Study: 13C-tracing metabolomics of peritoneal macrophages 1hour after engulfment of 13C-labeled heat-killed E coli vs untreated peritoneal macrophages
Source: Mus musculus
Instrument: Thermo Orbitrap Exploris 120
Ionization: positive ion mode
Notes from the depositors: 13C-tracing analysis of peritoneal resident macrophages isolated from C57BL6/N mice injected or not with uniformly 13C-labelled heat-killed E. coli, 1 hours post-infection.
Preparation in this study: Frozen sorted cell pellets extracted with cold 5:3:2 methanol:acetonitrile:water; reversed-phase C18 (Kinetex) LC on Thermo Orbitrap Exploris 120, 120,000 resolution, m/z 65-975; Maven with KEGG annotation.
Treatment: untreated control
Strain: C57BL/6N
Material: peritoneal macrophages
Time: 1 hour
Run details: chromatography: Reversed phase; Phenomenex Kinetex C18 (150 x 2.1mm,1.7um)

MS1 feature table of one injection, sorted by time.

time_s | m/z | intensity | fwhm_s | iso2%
144 | 460.800 | 6.4e4 | 1 | -
144 | 551.345 | 1.5e5 | 1 | -
144 | 458.322 | 6.7e4 | 1 | -
145 | 570.473 | 3.9e5 | 2 | -
145 | 312.362 | 3.9e5 | 4 | -
145 | 235.169 | 1.1e5 | 1 | -
145 | 113.071 | 1.4e6 | 2 | -
145 | 110.071 | 1.1e6 | 4 | -
145 | 101.035 | 5.8e5 | 1 | -
145 | 375.120 | 2.8e5 | 2 | -
145 | 353.139 | 2.2e5 | 1 | -
145 | 149.082 | 1.7e5 | 4 | -
145 | 95.061 | 1.7e5 | 2 | -
145 | 810.558 | 9.6e4 | 2 | -
145 | 125.090 | 8.0e4 | 2 | -
146 | 371.183 | 1.6e5 | 1 | -
146 | 349.201 | 7.4e4 | 1 | -
146 | 766.534 | 2.6e5 | 2 | -
146 | 573.907 | 1.0e5 | 3 | -
146 | 610.184 | 4.3e5 | 12 | 33
146 | 571.429 | 3.0e5 | 3 | -
146 | 778.575 | 2.0e5 | 42 | -
146 | 769.053 | 1.2e5 | 17 | -
146 | 550.629 | 8.4e4 | 30 | -
146 | 755.576 | 6.5e4 | 39 | -
146 | 722.506 | 2.8e5 | 2 | -
146 | 757.670 | 7.3e4 | 21 | -
146 | 547.483 | 7.3e4 | 2 | -
146 | 717.455 | 6.7e4 | 2 | -
146 | 406.748 | 6.6e4 | 3 | -
146 | 683.435 | 6.3e4 | 1 | -
147 | 678.479 | 4.2e5 | 2 | 17
147 | 712.499 | 6.5e4 | 2 | -
147 | 425.215 | 1.4e6 | 2 | -
147 | 411.119 | 1.7e5 | 4 | -
147 | 639.408 | 8.5e4 | 2 | -
147 | 384.158 | 8.2e4 | 4 | -
147 | 479.106 | 6.5e4 | 3 | -
147 | 737.579 | 6.3e4 | 39 | -
147 | 343.131 | 6.8e5 | 4 | 6
147 | 634.453 | 5.2e5 | 2 | 11
147 | 467.102 | 2.6e5 | 4 | 24
147 | 355.246 | 8.5e4 | 1 | -
147 | 435.140 | 6.4e4 | 3 | -
148 | 590.427 | 5.6e5 | 2 | -
148 | 549.416 | 3.3e5 | 2 | -
148 | 454.374 | 1.3e5 | 2 | -
148 | 595.382 | 1.0e5 | 2 | -
148 | 800.673 | 6.2e4 | 30 | -
148 | 773.083 | 6.2e4 | 6 | -
148 | 444.405 | 1.4e5 | 2 | -
148 | 551.355 | 1.2e5 | 2 | -
148 | 551.894 | 1.1e5 | 4 | -
148 | 179.093 | 9.6e4 | 2 | -
148 | 462.147 | 9.5e4 | 5 | -
148 | 385.834 | 6.8e4 | 8 | -
148 | 546.400 | 5.4e5 | 2 | -
148 | 507.329 | 2.4e5 | 2 | -
149 | 83.061 | 1.5e6 | 2 | -
149 | 124.087 | 5.7e5 | 3 | -
149 | 126.103 | 5.6e5 | 3 | -
149 | 502.374 | 5.5e5 | 2 | -
149 | 113.071 | 5.3e5 | 3 | -
149 | 87.092 | 4.4e5 | 3 | -
149 | 111.092 | 3.2e5 | 1 | -
149 | 101.071 | 3.0e5 | 1 | -
149 | 123.079 | 1.0e5 | 2 | -
149 | 136.087 | 9.1e4 | 2 | -
149 | 542.426 | 6.7e4 | 1 | -
149 | 458.348 | 4.8e5 | 2 | -
149 | 414.321 | 4.0e5 | 2 | -
149 | 463.303 | 2.8e5 | 2 | -
149 | 419.277 | 2.4e5 | 2 | -
149 | 772.078 | 1.9e5 | 43 | -
149 | 370.295 | 2.3e5 | 2 | -
149 | 190.135 | 1.9e5 | 2 | -
149 | 502.316 | 1.6e5 | 1 | -
149 | 779.578 | 1.1e5 | 28 | -
149 | 507.272 | 1.1e5 | 1 | -
149 | 498.400 | 7.5e4 | 3 | -
149 | 214.216 | 6.6e4 | 1 | -
150 | 375.251 | 1.2e5 | 2 | -
150 | 668.469 | 6.4e4 | 5 | -
150 | 527.403 | 3.0e5 | 3 | -
150 | 394.316 | 7.0e4 | 2 | -
150 | 410.348 | 3.2e5 | 2 | -
150 | 415.303 | 1.9e5 | 2 | -
150 | 529.881 | 1.3e5 | 3 | -
150 | 646.456 | 1.0e5 | 4 | -
150 | 551.395 | 6.2e4 | 1 | -
150 | 366.321 | 4.9e5 | 2 | -
150 | 371.277 | 3.4e5 | 2 | -
150 | 349.295 | 1.6e5 | 2 | -
150 | 223.064 | 7.0e4 | 1 | -
150 | 443.240 | 6.5e4 | 1 | -
151 | 463.131 | 5.3e5 | 2 | 22
151 | 327.251 | 4.4e5 | 2 | -
151 | 480.157 | 3.6e5 | 1 | -
151 | 305.269 | 3.1e5 | 2 | -
151 | 445.120 | 2.7e5 | 2 | 20
151 | 485.113 | 2.6e5 | 2 | -
151 | 371.101 | 1.6e5 | 2 | -
151 | 297.082 | 1.1e5 | 1 | -
151 | 529.382 | 8.1e4 | 2 | -
151 | 322.295 | 3.7e5 | 2 | -
151 | 163.098 | 2.6e5 | 1 | -
151 | 115.050 | 1.6e5 | 6 | -
151 | 136.087 | 1.6e5 | 3 | -
151 | 507.369 | 8.9e4 | 2 | -
151 | 602.931 | 7.9e4 | 4 | -
151 | 169.145 | 1.1e5 | 2 | -
151 | 624.443 | 1.0e5 | 3 | -
151 | 507.868 | 9.4e4 | 3 | -
151 | 178.109 | 8.8e4 | 4 | -
151 | 283.224 | 1.3e5 | 2 | -
151 | 485.356 | 1.0e5 | 2 | -
151 | 99.014 | 7.5e4 | 3 | -
151 | 72.081 | 6.3e4 | 3 | -
152 | 602.429 | 1.5e5 | 3 | -
152 | 270.279 | 9.3e4 | 1 | -
152 | 505.390 | 2.6e5 | 2 | -
152 | 421.340 | 6.6e4 | 3 | -
152 | 228.232 | 6.5e4 | 3 | -
152 | 160.074 | 6.3e4 | 3 | -
152 | 463.343 | 1.6e5 | 2 | -
152 | 580.416 | 1.5e5 | 3 | -
152 | 636.424 | 1.5e5 | 6 | -
153 | 399.358 | 1.1e5 | 4 | -
153 | 754.573 | 1.0e5 | 6 | -
153 | 383.277 | 1.0e5 | 2 | -
153 | 98.072 | 9.6e4 | 10 | -
153 | 202.109 | 7.3e4 | 6 | -
153 | 361.295 | 6.9e4 | 1 | -
153 | 311.219 | 6.8e4 | 1 | -
153 | 441.330 | 1.3e5 | 2 | -
153 | 99.014 | 8.5e4 | 2 | -
153 | 558.403 | 1.7e5 | 4 | -
153 | 705.590 | 1.4e5 | 5 | -
153 | 538.868 | 6.7e4 | 6 | -
153 | 124.087 | 1.2e6 | 2 | -
153 | 110.071 | 9.5e5 | 7 | -
153 | 113.071 | 9.3e5 | 2 | -
153 | 128.118 | 7.8e5 | 4 | -
153 | 101.071 | 7.1e5 | 2 | -
153 | 153.113 | 4.7e5 | 2 | -
153 | 151.098 | 2.2e5 | 3 | -
153 | 123.079 | 2.1e5 | 6 | -
153 | 536.390 | 1.7e5 | 4 | -
153 | 140.118 | 1.1e5 | 3 | -
153 | 108.068 | 8.0e4 | 12 | -
153 | 96.068 | 7.8e4 | 5 | -
153 | 84.064 | 7.1e4 | 3 | -
153 | 137.082 | 6.4e4 | 3 | -
154 | 167.129 | 1.7e5 | 4 | -
154 | 753.563 | 2.2e5 | 38 | -
154 | 704.557 | 8.4e4 | 4 | -
154 | 514.377 | 1.8e5 | 5 | -
154 | 492.364 | 1.7e5 | 5 | -
154 | 251.047 | 1.2e5 | 2 | -
154 | 398.842 | 1.7e5 | 36 | -
154 | 483.377 | 1.3e5 | 3 | -
154 | 383.101 | 1.1e5 | 2 | -
154 | 493.122 | 8.7e4 | 5 | -
154 | 786.654 | 7.8e4 | 12 | -
154 | 472.828 | 7.5e4 | 8 | -
154 | 485.854 | 7.5e4 | 3 | -
155 | 357.147 | 1.1e6 | 5 | 4
155 | 512.416 | 4.0e5 | 2 | -
155 | 473.345 | 3.1e5 | 2 | -
155 | 470.350 | 1.7e5 | 4 | -
155 | 454.293 | 9.0e4 | 5 | -
155 | 494.841 | 8.1e4 | 6 | -
155 | 516.855 | 8.0e4 | 5 | -
155 | 388.394 | 7.7e4 | 2 | -
155 | 517.371 | 6.7e4 | 2 | -
155 | 530.324 | 6.2e4 | 3 | -
155 | 468.390 | 1.1e6 | 2 | 4
155 | 425.135 | 3.0e5 | 5 | -
155 | 688.521 | 1.3e5 | 2 | -
155 | 449.156 | 1.2e5 | 2 | -
155 | 704.549 | 1.1e5 | 31 | -
155 | 398.174 | 1.1e5 | 5 | -
155 | 759.637 | 6.9e4 | 34 | -
155 | 202.135 | 6.8e5 | 2 | -
155 | 201.127 | 1.1e5 | 1 | -
156 | 470.852 | 9.7e4 | 3 | -
156 | 644.495 | 2.0e5 | 2 | -
156 | 195.123 | 1.6e5 | 3 | -
156 | 448.337 | 9.7e4 | 3 | -
156 | 429.319 | 1.4e6 | 3 | 3
156 | 363.310 | 7.5e5 | 3 | -
156 | 729.563 | 1.5e5 | 43 | -
156 | 407.337 | 9.1e4 | 2 | -
156 | 385.292 | 1.5e6 | 3 | -
156 | 99.055 | 7.1e5 | 3 | -
156 | 140.082 | 3.2e5 | 3 | -
156 | 163.098 | 2.8e5 | 1 | -
156 | 167.129 | 2.4e5 | 1 | -
156 | 600.468 | 2.3e5 | 2 | -
156 | 138.103 | 1.9e5 | 7 | -
156 | 140.118 | 1.6e5 | 2 | -
156 | 113.108 | 1.4e5 | 3 | -
156 | 161.082 | 1.3e5 | 5 | -
156 | 101.108 | 1.0e5 | 3 | -
156 | 181.145 | 8.9e4 | 2 | -
156 | 190.109 | 8.6e4 | 7 | -
156 | 150.103 | 8.1e4 | 2 | -
156 | 408.368 | 8.1e4 | 2 | -
156 | 154.134 | 8.0e4 | 2 | -
156 | 175.098 | 6.9e4 | 11 | -
157 | 124.087 | 8.2e5 | 1 | -
157 | 126.103 | 7.5e5 | 7 | -
157 | 113.071 | 7.2e5 | 1 | -
157 | 128.118 | 6.9e5 | 2 | -
157 | 87.092 | 6.4e5 | 3 | -
157 | 111.092 | 4.8e5 | 1 | -
157 | 97.076 | 4.4e5 | 3 | -
157 | 153.113 | 4.0e5 | 2 | -
157 | 112.087 | 3.6e5 | 6 | -
157 | 165.113 | 2.0e5 | 1 | -
157 | 155.129 | 1.7e5 | 2 | -
157 | 169.145 | 1.7e5 | 3 | -
157 | 152.118 | 1.1e5 | 2 | -
157 | 103.087 | 9.6e4 | 6 | -
157 | 79.029 | 9.1e4 | 8 | -
157 | 125.107 | 7.9e4 | 4 | -
157 | 556.442 | 2.6e5 | 2 | -
157 | 341.266 | 9.5e5 | 3 | -
157 | 320.288 | 6.5e4 | 2 | -
157 | 336.311 | 1.2e6 | 3 | -
157 | 548.301 | 5.7e5 | 2 | -
157 | 531.274 | 3.8e5 | 2 | -
157 | 553.256 | 2.2e5 | 2 | -
157 | 402.321 | 1.0e5 | 1 | -
157 | 407.277 | 9.5e4 | 2 | -
157 | 576.332 | 8.0e4 | 1 | -
157 | 517.371 | 6.8e4 | 1 | -
157 | 574.317 | 6.3e4 | 1 | -
158 | 512.416 | 3.7e5 | 2 | -
158 | 801.553 | 2.2e5 | 3 | -
158 | 427.245 | 9.5e4 | 1 | -
158 | 90.008 | 9.3e4 | 1 | -
158 | 786.092 | 8.6e4 | 21 | -
158 | 877.575 | 7.6e4 | 21 | -
158 | 801.054 | 6.0e4 | 2 | -
158 | 558.319 | 2.0e5 | 2 | -
158 | 314.269 | 8.2e4 | 2 | -
158 | 684.203 | 6.7e4 | 30 | -
159 | 124.087 | 1.3e6 | 2 | -
159 | 99.055 | 1.2e6 | 2 | -
159 | 113.071 | 1.2e6 | 2 | -
159 | 702.544 | 1.1e6 | 44 | -
159 | 110.071 | 7.2e5 | 2 | -
159 | 101.071 | 6.5e5 | 2 | -
159 | 752.559 | 4.2e5 | 47 | -
159 | 140.082 | 4.1e5 | 2 | -
159 | 101.035 | 3.4e5 | 2 | -
159 | 123.079 | 3.2e5 | 2 | -
159 | 136.087 | 2.4e5 | 2 | -
159 | 115.050 | 1.8e5 | 2 | -
159 | 107.061 | 1.5e5 | 2 | -
159 | 95.061 | 1.3e5 | 2 | -
159 | 658.511 | 1.3e5 | 4 | -
159 | 96.068 | 1.1e5 | 2 | -
159 | 394.338 | 8.8e4 | 18 | -
159 | 72.081 | 8.7e4 | 2 | -
159 | 138.066 | 8.7e4 | 9 | -
159 | 125.071 | 8.6e4 | 3 | -
159 | 580.192 | 1.1e5 | 6 | -
159 | 128.118 | 7.9e5 | 2 | -
159 | 87.092 | 6.9e5 | 1 | -
159 | 111.092 | 5.3e5 | 2 | -
159 | 97.076 | 5.1e5 | 2 | -
159 | 112.087 | 3.9e5 | 2 | -
159 | 311.164 | 2.2e5 | 2 | -
159 | 138.103 | 1.9e5 | 2 | -
159 | 99.092 | 1.8e5 | 2 | -
159 | 129.066 | 1.3e5 | 6 | -
159 | 142.098 | 1.1e5 | 10 | -
159 | 90.008 | 8.8e4 | 2 | -
160 | 614.484 | 1.4e5 | 9 | -
160 | 700.573 | 9.6e5 | 4 | 10
160 | 341.266 | 8.8e5 | 2 | -
160 | 336.311 | 8.0e5 | 2 | -
160 | 319.284 | 5.2e5 | 2 | -
160 | 722.555 | 7.7e5 | 5 | 14
160 | 345.257 | 1.3e5 | 2 | -
160 | 705.590 | 1.3e5 | 1 | -
160 | 367.239 | 1.1e5 | 1 | -
160 | 412.189 | 7.7e4 | 5 | -
160 | 507.138 | 6.6e4 | 1 | -
160 | 131.035 | 6.6e4 | 6 | -
160 | 571.461 | 6.1e4 | 9 | -
161 | 111.020 | 1.2e6 | 5 | -
161 | 97.515 | 1.6e5 | 15 | -
161 | 130.522 | 9.2e4 | 6 | -
161 | 480.309 | 4.7e5 | 4 | -
161 | 297.240 | 3.9e5 | 2 | -
161 | 99.014 | 1.4e5 | 2 | -
161 | 192.124 | 1.0e5 | 4 | -
161 | 275.258 | 8.1e4 | 1 | -
161 | 180.124 | 7.3e4 | 3 | -
161 | 181.145 | 7.2e4 | 6 | -
161 | 99.512 | 1.6e5 | 10 | -
161 | 90.008 | 1.1e5 | 3 | -
161 | 434.305 | 9.5e4 | 16 | -
161 | 502.291 | 8.8e4 | 5 | -
161 | 483.291 | 7.9e4 | 3 | -
161 | 85.076 | 1.7e6 | 1 | -
161 | 177.113 | 8.9e4 | 10 | -
161 | 190.109 | 7.7e4 | 4 | -
161 | 407.277 | 6.9e4 | 2 | -
161 | 208.156 | 6.5e4 | 5 | -
162 | 482.288 | 2.7e5 | 3 | -
162 | 408.257 | 1.6e5 | 13 | -
162 | 787.545 | 6.1e4 | 22 | -
162 | 96.068 | 6.8e4 | 3 | -
163 | 385.333 | 1.2e5 | 14 | -
163 | 200.972 | 6.8e4 | 15 | -
163 | 427.246 | 6.5e4 | 2 | -
163 | 415.261 | 9.2e4 | 17 | -
163 | 90.008 | 8.9e4 | 4 | -
163 | 300.290 | 8.1e4 | 2 | -
163 | 216.151 | 8.0e4 | 2 | -
163 | 406.748 | 7.5e4 | 11 | -
163 | 420.764 | 1.6e5 | 20 | -
163 | 88.509 | 1.2e5 | 9 | -
163 | 393.740 | 1.2e5 | 12 | -
163 | 183.988 | 1.1e5 | 14 | -
163 | 399.764 | 1.0e5 | 7 | -
163 | 77.999 | 8.3e4 | 8 | -
163 | 570.458 | 1.4e5 | 9 | -
163 | 131.974 | 8.1e4 | 12 | -
163 | 428.269 | 6.9e4 | 11 | -
164 | 371.163 | 6.3e5 | 3 | -
164 | 407.756 | 3.1e5 | 29 | -
164 | 343.787 | 2.9e5 | 37 | -
164 | 526.432 | 2.4e5 | 6 | -
164 | 99.014 | 1.6e5 | 4 | -
164 | 128.118 | 1.6e6 | 1 | -
164 | 124.087 | 1.5e6 | 1 | -
164 | 87.092 | 1.4e6 | 1 | -
164 | 126.103 | 1.3e6 | 1 | -
164 | 101.071 | 1.1e6 | 1 | -
164 | 99.056 | 1.1e6 | 1 | -
164 | 113.071 | 8.9e5 | 2 | -
164 | 97.076 | 8.6e5 | 1 | -
164 | 111.092 | 8.1e5 | 1 | -
164 | 153.114 | 7.0e5 | 1 | -
164 | 112.087 | 6.7e5 | 1 | -
164 | 101.035 | 5.7e5 | 1 | -
164 | 122.071 | 3.9e5 | 2 | -
164 | 151.098 | 3.6e5 | 1 | -
164 | 99.092 | 3.4e5 | 1 | -
164 | 167.129 | 3.1e5 | 1 | -
164 | 138.103 | 3.0e5 | 1 | -
164 | 155.129 | 2.9e5 | 1 | -
164 | 136.087 | 2.5e5 | 1 | -
164 | 131.082 | 2.5e5 | 1 | -
164 | 140.118 | 2.4e5 | 1 | -
164 | 129.066 | 2.4e5 | 1 | -
164 | 113.108 | 2.4e5 | 6 | -
164 | 115.050 | 2.2e5 | 1 | -
164 | 86.080 | 2.0e5 | 1 | -
164 | 142.098 | 1.9e5 | 1 | -
164 | 439.150 | 1.7e5 | 4 | -
164 | 103.087 | 1.6e5 | 2 | -
164 | 192.124 | 1.6e5 | 2 | -
164 | 125.107 | 1.5e5 | 4 | -
164 | 115.087 | 1.2e5 | 9 | -
164 | 150.103 | 1.2e5 | 2 | -
164 | 463.171 | 1.2e5 | 2 | -
164 | 98.072 | 1.1e5 | 1 | -
164 | 70.065 | 1.0e5 | 2 | -
164 | 114.103 | 9.9e4 | 6 | -
164 | 154.134 | 9.5e4 | 2 | -
164 | 400.748 | 9.1e4 | 2 | -
164 | 142.134 | 8.7e4 | 2 | -
164 | 180.124 | 8.4e4 | 2 | -
164 | 68.994 | 7.1e4 | 11 | -
164 | 76.039 | 6.7e4 | 6 | -
164 | 196.156 | 6.3e4 | 4 | -
164 | 482.405 | 4.5e5 | 3 | -
164 | 705.590 | 1.6e5 | 19 | -
164 | 110.519 | 1.2e5 | 9 | -
164 | 487.361 | 1.2e5 | 4 | -
165 | 74.096 | 1.7e6 | 1 | -
165 | 438.379 | 1.0e6 | 3 | -
165 | 443.334 | 5.7e5 | 3 | -
165 | 407.847 | 2.1e5 | 37 | -
165 | 195.123 | 1.2e5 | 3 | -
165 | 530.286 | 9.5e4 | 3 | -
165 | 90.008 | 9.1e4 | 1 | -
165 | 399.308 | 1.2e6 | 3 | -
165 | 377.326 | 4.4e5 | 3 | -
165 | 340.394 | 3.6e5 | 4 | -
165 | 89.008 | 1.1e5 | 10 | -
165 | 798.093 | 7.3e4 | 2 | -
165 | 508.304 | 4.3e5 | 3 | -
165 | 773.083 | 6.8e4 | 4 | -
